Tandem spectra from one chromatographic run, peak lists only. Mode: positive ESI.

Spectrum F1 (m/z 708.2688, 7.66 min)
667.234|100%,669.236|47%,668.244|29%,670.224|20%,383.074|19%,
651.209|17%,299.031|12%,333.061|11%,433.119|10%,613.173|8%,
415.107|8%,317.032|7%,435.120|7%,671.220|7%,652.212|6%,
685.229|6%,595.137|6%,335.052|6%

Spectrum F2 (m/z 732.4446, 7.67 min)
732.437|100%,526.267|64%,527.269|35%,258.147|28%,260.163|25%,
426.180|14%,676.372|14%,130.159|13%,286.182|13%,134.063|12%,
728.511|12%,278.158|11%,730.525|11%,619.151|11%,159.065|10%,
184.070|10%,202.082|10%,216.143|10%

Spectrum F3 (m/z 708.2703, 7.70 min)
667.240|100%,669.239|54%,668.245|29%,670.245|19%,383.087|17%,
317.039|11%,333.054|11%,685.259|11%,651.194|11%,416.106|10%,
687.251|10%,433.127|9%,652.223|9%,271.078|9%,260.166|8%,
399.099|7%,653.219|6%,704.173|5%

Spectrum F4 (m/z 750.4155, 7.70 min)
709.388|100%,710.391|99%,711.382|47%,288.201|15%,667.249|14%,
712.382|14%,217.104|10%,694.361|10%,215.976|9%,695.348|9%,
194.124|8%,401.211|7%,631.423|7%,255.111|7%,260.166|7%,
385.223|7%,448.288|7%,556.316|7%

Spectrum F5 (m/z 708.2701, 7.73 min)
667.240|100%,669.239|42%,668.240|32%,651.206|17%,670.243|11%,
317.040|10%,333.044|10%,370.038|8%,433.120|8%,629.491|8%,
652.225|8%,685.261|8%,399.111|7%,705.496|7%,219.088|7%,
671.229|7%,301.032|6%,653.200|6%

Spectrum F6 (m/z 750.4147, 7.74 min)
709.385|100%,711.381|51%,710.386|42%,712.382|15%,693.350|10%,
747.517|6%,320.331|6%,695.348|6%,694.349|5%,709.578|5%,
333.050|4%,387.214|4%,734.428|4%,472.133|4%,286.190|4%,
214.191|4%,631.450|4%,345.222|4%

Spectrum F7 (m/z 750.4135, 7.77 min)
709.382|100%,711.384|62%,710.382|42%,712.386|16%,694.342|8%,
693.360|5%,253.089|5%,653.560|4%,107.969|4%,466.842|4%,
271.093|4%,287.182|4%,288.231|4%,474.170|4%,522.233|4%,
172.088|3%,701.197|3%,286.168|3%

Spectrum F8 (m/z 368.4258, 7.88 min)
368.427|100%,226.624|10%,324.326|7%,366.361|6%

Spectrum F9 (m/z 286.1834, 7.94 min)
286.184|100%,186.056|78%,175.063|38%,159.068|13%,188.064|11%,
146.001|10%,203.087|10%,133.054|10%,176.075|9%,173.084|9%,
178.101|8%,185.083|8%,174.054|8%,228.141|8%,190.086|8%,
201.085|7%,204.106|7%,212.105|7%

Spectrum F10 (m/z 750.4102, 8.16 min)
709.370|100%,711.370|52%,710.381|30%,712.386|29%,693.348|16%,
557.831|15%,260.174|12%,137.114|11%,695.332|11%,162.126|8%,
195.912|8%,465.395|8%,467.157|8%,597.270|7%,694.333|7%,
286.242|7%,708.377|6%,696.359|5%

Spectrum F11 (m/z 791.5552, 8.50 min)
129.103|100%,130.158|65%,131.158|13%,127.073|12%,463.802|9%,
354.819|9%,464.241|8%,130.107|8%,605.853|7%,134.100|6%,
122.101|6%,287.160|6%,685.418|6%,501.428|5%,137.136|5%,
460.267|5%,529.374|5%

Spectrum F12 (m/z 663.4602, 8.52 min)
495.267|100%,551.328|86%,439.202|60%,383.139|53%,607.387|28%,
496.269|25%,552.331|20%,440.209|18%,384.148|11%,327.078|11%,
608.387|11%,251.046|7%,663.458|6%,307.110|5%,497.269|4%,
553.331|4%,609.385|4%,419.230|3%

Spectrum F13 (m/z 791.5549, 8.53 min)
130.159|100%,129.102|76%,127.076|38%,131.172|9%,163.999|8%,
132.100|7%,414.234|7%,437.221|7%,686.421|5%

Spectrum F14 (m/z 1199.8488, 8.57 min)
537.396|100%,538.398|25%,685.438|11%,539.396|6%,686.437|6%

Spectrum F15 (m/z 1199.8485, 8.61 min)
537.395|100%,538.401|31%,685.439|13%,539.399|12%,686.441|6%

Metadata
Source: Pseudomonas aeruginosa
Mass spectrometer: microTOF LC
Run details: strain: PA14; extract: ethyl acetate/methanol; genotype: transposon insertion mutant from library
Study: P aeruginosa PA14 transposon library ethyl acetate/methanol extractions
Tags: proteomics
